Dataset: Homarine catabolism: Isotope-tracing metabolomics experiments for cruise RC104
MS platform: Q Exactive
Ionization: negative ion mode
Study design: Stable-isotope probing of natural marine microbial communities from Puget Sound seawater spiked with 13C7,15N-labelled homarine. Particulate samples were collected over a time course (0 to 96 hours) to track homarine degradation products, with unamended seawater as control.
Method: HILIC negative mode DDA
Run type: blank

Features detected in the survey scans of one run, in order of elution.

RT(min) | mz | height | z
9.94 | 211.2788 | 2.4e4 | -
9.94 | 61.0255 | 1.5e4 | -
9.94 | 99.9244 | 1.5e4 | -
9.94 | 283.6312 | 1.5e4 | -
9.94 | 177.8590 | 1.4e4 | -
9.94 | 282.7704 | 1.2e4 | -
9.94 | 101.0343 | 1.0e4 | -
9.96 | 210.9309 | 2.4e4 | -
9.96 | 195.9347 | 1.8e4 | -
9.96 | 168.8311 | 1.8e4 | -
9.96 | 61.0192 | 1.7e4 | -
9.96 | 132.9528 | 1.4e4 | -
9.96 | 187.0966 | 1.4e4 | -
9.96 | 234.9305 | 1.1e4 | -
9.96 | 292.9578 | 1.1e4 | -
9.98 | 330.9185 | 3.3e4 | -
10.00 | 145.0508 | 7.6e4 | -
10.00 | 177.0772 | 1.9e4 | -
10.00 | 123.0187 | 1.1e4 | -
10.02 | 258.9207 | 2.9e4 | -
10.02 | 178.8579 | 2.0e4 | -
10.02 | 61.0024 | 1.8e4 | -
10.02 | 146.0964 | 1.4e4 | -
10.02 | 185.9486 | 1.3e4 | -
10.05 | 174.8277 | 2.1e4 | -
10.05 | 186.8498 | 1.9e4 | -
10.07 | 166.8346 | 2.2e4 | -
10.09 | 183.9506 | 1.6e4 | -
10.13 | 96.9521 | 2.3e4 | -
10.17 | 61.1150 | 7.9e4 | -
10.17 | 100.0026 | 1.6e4 | -
10.20 | 107.0431 | 6.7e4 | -
10.20 | 131.0350 | 5.6e4 | -
10.20 | 121.0506 | 5.4e4 | -
10.20 | 159.0663 | 2.4e4 | -
10.20 | 146.0712 | 2.1e4 | -
10.20 | 116.0241 | 2.0e4 | -
10.20 | 62.9840 | 1.8e4 | -
10.20 | 119.0237 | 1.7e4 | -
10.20 | 328.1682 | 1.6e4 | -
10.24 | 116.0026 | 7.1e4 | -
10.24 | 140.9747 | 6.8e4 | -
10.24 | 123.9480 | 3.4e4 | -
10.24 | 128.9979 | 2.0e4 | -
10.26 | 142.9717 | 6.3e4 | -
10.26 | 95.9844 | 1.9e4 | -
10.26 | 247.0818 | 1.1e4 | -
10.28 | 250.0483 | 5.2e4 | -
10.28 | 198.9535 | 4.8e4 | -
10.28 | 117.9996 | 4.6e4 | -
10.28 | 125.9451 | 3.5e4 | -
10.28 | 108.9185 | 1.9e4 | -
10.28 | 193.9782 | 1.8e4 | -
10.28 | 96.7221 | 1.8e4 | -
10.28 | 197.9571 | 1.7e4 | -
10.28 | 197.9722 | 1.5e4 | -
10.28 | 91.9653 | 1.4e4 | -
10.30 | 61.0251 | 1.6e4 | -
10.33 | 131.0350 | 5.2e4 | -
10.33 | 159.0666 | 3.5e4 | -
10.33 | 195.9753 | 3.0e4 | -
10.33 | 138.0661 | 1.6e4 | -
10.33 | 132.9531 | 1.4e4 | -
10.33 | 146.0348 | 1.2e4 | -
10.35 | 89.9683 | 7.0e4 | -
10.35 | 196.0641 | 2.8e4 | -
10.35 | 97.0186 | 2.5e4 | -
10.35 | 127.0500 | 2.3e4 | -
10.35 | 106.9214 | 2.2e4 | -
10.35 | 212.2363 | 2.0e4 | -
10.35 | 248.9728 | 1.9e4 | -
10.35 | 130.9950 | 1.8e4 | -
10.35 | 98.9476 | 1.7e4 | -
10.37 | 108.9006 | 5.0e4 | -
10.37 | 130.0497 | 2.0e4 | -
10.37 | 115.0023 | 1.1e4 | -
10.39 | 99.0185 | 2.4e4 | -
10.39 | 96.9859 | 2.2e4 | -
10.39 | 108.0190 | 2.0e4 | -
10.39 | 61.0256 | 1.9e4 | -
10.39 | 127.9422 | 1.8e4 | -
10.39 | 149.0456 | 1.6e4 | -
10.39 | 119.0336 | 1.5e4 | -
10.39 | 138.0297 | 1.5e4 | -
10.39 | 228.0694 | 1.4e4 | -
10.39 | 154.0167 | 1.3e4 | -
10.39 | 132.0290 | 1.2e4 | -
10.39 | 239.1395 | 1.1e4 | -
10.41 | 63.9912 | 4.5e4 | -
10.41 | 252.9412 | 3.7e4 | -
10.41 | 130.9560 | 3.4e4 | -
10.41 | 96.9532 | 3.4e4 | -
10.41 | 110.8977 | 3.4e4 | -
10.41 | 254.9382 | 1.7e4 | -
10.43 | 164.8384 | 6.7e4 | -
10.43 | 204.8245 | 2.1e4 | -
10.43 | 150.8855 | 1.7e4 | -
10.43 | 61.9613 | 1.4e4 | -
10.43 | 212.2382 | 1.2e4 | -
10.43 | 123.0187 | 1.1e4 | -
10.45 | 99.9688 | 6.7e4 | -
10.45 | 116.0026 | 6.6e4 | -
10.45 | 166.8342 | 2.4e4 | -
10.45 | 152.9465 | 1.5e4 | -
10.48 | 175.0616 | 1.9e4 | -
10.48 | 211.9114 | 1.6e4 | -
10.48 | 84.0190 | 1.4e4 | -
10.50 | 112.9843 | 4.6e4 | -
10.50 | 184.0065 | 3.3e4 | -
10.50 | 96.9507 | 2.5e4 | -
10.50 | 61.9780 | 1.7e4 | -
10.52 | 217.0478 | 3.9e4 | -
10.52 | 87.0074 | 3.0e4 | -
10.52 | 210.9310 | 2.3e4 | -
10.52 | 115.0387 | 1.9e4 | -
10.52 | 61.0136 | 1.4e4 | -
10.52 | 152.8826 | 1.3e4 | -
10.52 | 197.9319 | 1.2e4 | -
10.54 | 96.7222 | 1.6e4 | -
10.54 | 123.6743 | 1.2e4 | -
10.54 | 101.0230 | 1.1e4 | -
10.56 | 116.0026 | 4.5e4 | -
10.56 | 62.9840 | 2.4e4 | -
10.58 | 61.9838 | 2.4e4 | -
10.58 | 219.0449 | 1.5e4 | -
10.58 | 114.9004 | 1.1e4 | -
10.60 | 96.9621 | 4.2e4 | -
10.60 | 181.0708 | 1.5e4 | -
10.60 | 332.9159 | 1.1e4 | -
10.62 | 137.9438 | 3.0e4 | -
10.62 | 159.0662 | 2.7e4 | -
10.62 | 190.8441 | 2.6e4 | -
10.62 | 195.9347 | 1.9e4 | -
10.62 | 96.9587 | 1.6e4 | -
10.62 | 178.8578 | 1.5e4 | -
10.62 | 215.8980 | 1.4e4 | -
10.62 | 123.6960 | 1.3e4 | -
10.64 | 91.0288 | 7.4e4 | -
10.64 | 120.0554 | 5.3e4 | -
10.64 | 110.0346 | 3.6e4 | -
10.64 | 166.8343 | 3.2e4 | -
10.64 | 102.0183 | 3.1e4 | -
10.64 | 187.8825 | 2.5e4 | -
10.64 | 112.9979 | 2.3e4 | -
10.64 | 121.0394 | 1.5e4 | -
10.64 | 100.0390 | 1.2e4 | -
10.64 | 89.0131 | 1.2e4 | -
10.66 | 92.0241 | 7.4e4 | -
10.66 | 68.0128 | 5.1e4 | -
10.66 | 61.0360 | 3.5e4 | -
10.66 | 172.0273 | 3.4e4 | -
10.66 | 108.0190 | 3.1e4 | -
10.66 | 74.0234 | 2.6e4 | -
10.66 | 96.9858 | 2.3e4 | -
10.66 | 97.0394 | 2.1e4 | -
10.66 | 113.0344 | 1.6e4 | -
10.66 | 96.0553 | 1.5e4 | -
10.66 | 164.0455 | 1.1e4 | -
10.66 | 119.0238 | 1.0e4 | -
10.68 | 96.9207 | 7.1e4 | -
10.68 | 161.9017 | 3.5e4 | -
10.68 | 99.0186 | 3.1e4 | -
10.68 | 97.9727 | 1.8e4 | -
10.68 | 314.9051 | 1.7e4 | -
10.71 | 170.9127 | 7.0e4 | -
10.71 | 110.9332 | 4.8e4 | -
10.71 | 157.0509 | 4.7e4 | -
10.71 | 100.9697 | 4.0e4 | -
10.71 | 93.0081 | 3.5e4 | -
10.71 | 200.9997 | 3.2e4 | -
10.71 | 111.0187 | 3.0e4 | -
10.71 | 105.0180 | 3.0e4 | -
10.71 | 147.0664 | 2.4e4 | -
10.71 | 144.0556 | 2.4e4 | -
10.71 | 66.0084 | 2.2e4 | -
10.71 | 162.0662 | 2.1e4 | -
10.71 | 154.0168 | 2.1e4 | -
10.71 | 242.7861 | 2.0e4 | -
10.71 | 146.0712 | 1.7e4 | -
10.71 | 202.0726 | 1.5e4 | -
10.71 | 146.0348 | 1.2e4 | -
10.73 | 118.0398 | 5.6e4 | -
10.73 | 130.0398 | 5.2e4 | -
10.73 | 131.0351 | 5.0e4 | -
10.73 | 105.0445 | 4.2e4 | -
10.73 | 174.8271 | 2.2e4 | -
10.73 | 173.0451 | 1.5e4 | -
10.76 | 222.8141 | 5.0e4 | -
10.76 | 116.0340 | 3.0e4 | -
10.76 | 96.7222 | 2.5e4 | -
10.76 | 160.8427 | 2.1e4 | -
10.76 | 138.8589 | 2.1e4 | -
10.76 | 210.8396 | 1.9e4 | -
10.76 | 202.8274 | 1.5e4 | -
10.78 | 212.8611 | 4.7e4 | -
10.78 | 186.8499 | 2.5e4 | -
10.78 | 118.9504 | 2.0e4 | -
10.80 | 157.0095 | 7.4e4 | -
10.80 | 136.8796 | 3.3e4 | -
10.80 | 277.0926 | 2.8e4 | -
10.80 | 192.8733 | 2.0e4 | -
10.80 | 97.2155 | 2.0e4 | -
10.80 | 116.9164 | 1.8e4 | -
10.82 | 190.8761 | 4.5e4 | -
10.82 | 188.8469 | 3.8e4 | -
10.82 | 61.0037 | 1.7e4 | -
10.82 | 61.9612 | 1.6e4 | -
10.82 | 123.6938 | 1.1e4 | -
10.82 | 254.9383 | 1.1e4 | -
10.84 | 96.9207 | 6.0e4 | -
10.84 | 209.8430 | 1.3e4 | -
10.87 | 222.8142 | 7.6e4 | -
10.87 | 214.8584 | 5.7e4 | -
10.87 | 96.9860 | 2.2e4 | -
10.87 | 202.8596 | 1.4e4 | -
10.89 | 204.8480 | 5.3e4 | -
10.89 | 216.8556 | 3.1e4 | -
10.89 | 135.8829 | 3.0e4 | -
10.89 | 61.0025 | 1.7e4 | -
10.89 | 292.9580 | 1.4e4 | -
10.89 | 174.8600 | 1.2e4 | -
10.91 | 225.8121 | 3.8e4 | -
10.91 | 95.9564 | 3.1e4 | -
10.91 | 240.7890 | 2.8e4 | -
10.91 | 223.8151 | 2.8e4 | -
10.91 | 172.9100 | 2.2e4 | -
10.91 | 128.0340 | 2.0e4 | -
10.91 | 284.7674 | 2.0e4 | -
10.91 | 204.8567 | 1.6e4 | -
10.91 | 123.6488 | 1.3e4 | -
10.93 | 208.8423 | 5.2e4 | -
10.93 | 199.0040 | 3.0e4 | -
10.93 | 207.8459 | 2.2e4 | -
10.93 | 170.8807 | 2.1e4 | -
10.93 | 205.8489 | 1.9e4 | -
10.95 | 169.9164 | 2.6e4 | -
10.95 | 213.8620 | 1.8e4 | -
10.97 | 166.8356 | 3.8e4 | -
10.97 | 61.0257 | 2.0e4 | -
10.97 | 282.8025 | 1.4e4 | -
10.97 | 137.8907 | 1.3e4 | -
10.99 | 61.9839 | 2.3e4 | -
10.99 | 284.2674 | 2.1e4 | -
10.99 | 215.8590 | 2.0e4 | -
10.99 | 159.8441 | 1.4e4 | -
10.99 | 250.8353 | 1.3e4 | -
10.99 | 62.9841 | 1.1e4 | -
11.01 | 61.0361 | 3.7e4 | -
11.01 | 164.8368 | 3.3e4 | -
11.01 | 161.8413 | 2.9e4 | -
11.01 | 189.8797 | 2.5e4 | -
11.03 | 136.0504 | 7.0e4 | -
11.03 | 171.0667 | 6.7e4 | -
11.03 | 65.0132 | 6.6e4 | -
11.03 | 148.0505 | 6.6e4 | -
11.03 | 131.0351 | 6.3e4 | -
11.03 | 133.0507 | 6.1e4 | -
11.03 | 163.0615 | 5.8e4 | -
11.03 | 120.0554 | 5.7e4 | -
11.03 | 134.0348 | 5.5e4 | -
11.03 | 107.0237 | 5.5e4 | -
11.03 | 122.0347 | 5.1e4 | -
11.03 | 124.0504 | 4.9e4 | -
11.03 | 96.9755 | 4.9e4 | -
11.03 | 118.0398 | 4.4e4 | -
11.03 | 147.0665 | 4.2e4 | -
11.03 | 108.0190 | 4.0e4 | -
11.03 | 125.0344 | 3.2e4 | -
11.03 | 157.0509 | 3.2e4 | -
11.03 | 175.0616 | 3.2e4 | -
11.03 | 159.0664 | 3.1e4 | -
11.03 | 65.9972 | 2.6e4 | -
11.03 | 121.0395 | 2.5e4 | -
11.03 | 162.0663 | 2.5e4 | -
11.03 | 185.9270 | 2.3e4 | -
11.03 | 177.0772 | 2.2e4 | -
11.03 | 61.9902 | 2.2e4 | -
11.03 | 168.8836 | 2.2e4 | -
11.03 | 123.0187 | 2.0e4 | -
11.03 | 187.0609 | 2.0e4 | -
11.03 | 146.0712 | 1.9e4 | -
11.03 | 69.0081 | 1.8e4 | -
11.03 | 96.0077 | 1.8e4 | -
11.03 | 146.0348 | 1.6e4 | -
11.03 | 110.0234 | 1.3e4 | -
11.03 | 138.0296 | 1.1e4 | -
11.03 | 116.8980 | 1.1e4 | -
11.05 | 184.8932 | 4.0e4 | -
11.05 | 186.0776 | 3.3e4 | -
11.05 | 186.8904 | 3.0e4 | -
11.05 | 246.8700 | 2.7e4 | -
11.05 | 171.9135 | 2.4e4 | -
11.05 | 264.8363 | 1.7e4 | -
11.08 | 166.8339 | 5.9e4 | -
11.08 | 171.8296 | 3.7e4 | -
11.08 | 168.8311 | 2.8e4 | -
11.08 | 211.2784 | 2.5e4 | -
11.08 | 132.9516 | 1.7e4 | -
11.08 | 228.8719 | 1.6e4 | -
11.08 | 123.6945 | 1.1e4 | -
11.08 | 113.0343 | 1.1e4 | -
11.09 | 136.8620 | 7.8e4 | -
11.09 | 117.0180 | 6.8e4 | -
11.09 | 226.9066 | 2.6e4 | -
11.09 | 242.8842 | 2.4e4 | -
11.09 | 187.8602 | 1.3e4 | -
11.09 | 244.8728 | 1.3e4 | -
11.09 | 248.8671 | 1.3e4 | -
11.12 | 166.9270 | 5.5e4 | -
11.12 | 171.8310 | 5.4e4 | -
11.12 | 61.0171 | 4.2e4 | -
11.12 | 153.8675 | 4.0e4 | -
11.12 | 158.8457 | 3.8e4 | -
11.12 | 201.8013 | 3.4e4 | -
11.12 | 172.8312 | 3.3e4 | -
11.12 | 228.9038 | 3.0e4 | -
11.12 | 172.8415 | 1.7e4 | -
11.12 | 116.0057 | 1.1e4 | -
11.12 | 177.8439 | 1.1e4 | -
11.14 | 141.0002 | 5.3e4 | -
11.14 | 152.9466 | 4.7e4 | 1
11.14 | 174.8281 | 4.1e4 | -
11.14 | 208.9404 | 3.5e4 | -
11.14 | 168.9242 | 2.5e4 | -
11.14 | 173.8280 | 2.3e4 | -
11.14 | 76.9576 | 1.9e4 | -
11.14 | 176.8251 | 1.8e4 | -
11.14 | 119.9457 | 1.4e4 | -
11.14 | 174.8386 | 1.2e4 | -
11.16 | 121.0282 | 3.3e4 | -
11.16 | 210.9377 | 2.9e4 | -
11.16 | 151.9501 | 2.6e4 | -
11.16 | 193.8148 | 2.5e4 | -
11.16 | 224.9178 | 2.2e4 | -
11.16 | 190.9421 | 2.0e4 | -
11.16 | 192.9392 | 1.2e4 | -
11.21 | 159.0665 | 2.1e4 | -
11.21 | 189.0773 | 2.1e4 | -
11.21 | 160.0505 | 2.1e4 | -
11.21 | 87.0074 | 1.9e4 | -
11.21 | 119.0601 | 1.9e4 | -
11.21 | 119.0238 | 1.8e4 | -
11.21 | 61.0014 | 1.6e4 | -
11.21 | 82.9528 | 1.5e4 | -
11.21 | 212.0251 | 1.4e4 | -
11.21 | 120.0190 | 1.3e4 | -
11.21 | 110.0428 | 1.2e4 | -
11.23 | 134.0712 | 1.3e4 | -
11.23 | 61.9918 | 1.1e4 | -
11.25 | 150.9583 | 3.7e4 | -
11.25 | 108.9361 | 3.6e4 | -
11.25 | 94.9629 | 3.1e4 | -
11.25 | 115.0387 | 1.9e4 | -
11.25 | 256.4229 | 1.3e4 | -
11.27 | 212.0544 | 6.9e4 | -
11.27 | 121.0282 | 4.0e4 | -
11.27 | 211.2790 | 4.0e4 | -
11.27 | 212.8743 | 3.9e4 | -
11.27 | 212.2362 | 2.6e4 | -
11.27 | 99.9244 | 2.1e4 | -
11.27 | 171.1381 | 1.7e4 | -
11.27 | 248.9728 | 1.5e4 | -
11.27 | 212.0379 | 1.1e4 | -
11.30 | 192.9716 | 7.2e4 | -
11.30 | 80.9638 | 5.5e4 | -
11.30 | 212.1326 | 2.7e4 | -
11.30 | 76.9967 | 1.7e4 | -
11.30 | 356.8936 | 1.1e4 | -
11.32 | 124.0061 | 2.9e4 | -
11.32 | 190.0724 | 1.7e4 | -
11.32 | 102.9874 | 1.5e4 | -
11.32 | 101.0230 | 1.4e4 | -
11.32 | 125.8978 | 1.4e4 | -
11.32 | 230.9540 | 1.4e4 | -
11.32 | 199.9562 | 1.3e4 | -
11.32 | 103.9189 | 1.2e4 | -
11.32 | 161.0822 | 1.1e4 | -
11.34 | 92.0492 | 2.8e4 | -
11.34 | 90.0084 | 1.4e4 | -
11.34 | 245.9132 | 1.3e4 | -
11.34 | 100.9447 | 1.2e4 | -
11.34 | 160.9483 | 1.2e4 | -
11.34 | 301.9243 | 1.1e4 | -
11.34 | 127.0500 | 1.1e4 | -
11.36 | 96.9760 | 7.6e4 | -
11.36 | 136.9782 | 1.7e4 | -
11.36 | 220.9439 | 1.5e4 | -
11.38 | 61.1149 | 6.9e4 | -
11.38 | 156.9384 | 2.4e4 | -
11.38 | 125.8989 | 2.1e4 | -
11.38 | 96.9104 | 2.1e4 | -
11.38 | 264.4119 | 1.5e4 | -
11.38 | 154.0863 | 1.5e4 | -
11.40 | 116.9272 | 6.3e4 | -
11.40 | 95.9747 | 5.6e4 | -
11.40 | 255.9225 | 1.7e4 | -
11.40 | 136.9569 | 1.4e4 | -
11.40 | 256.9213 | 1.4e4 | -
11.40 | 253.9239 | 1.2e4 | -
11.40 | 62.9841 | 1.1e4 | -
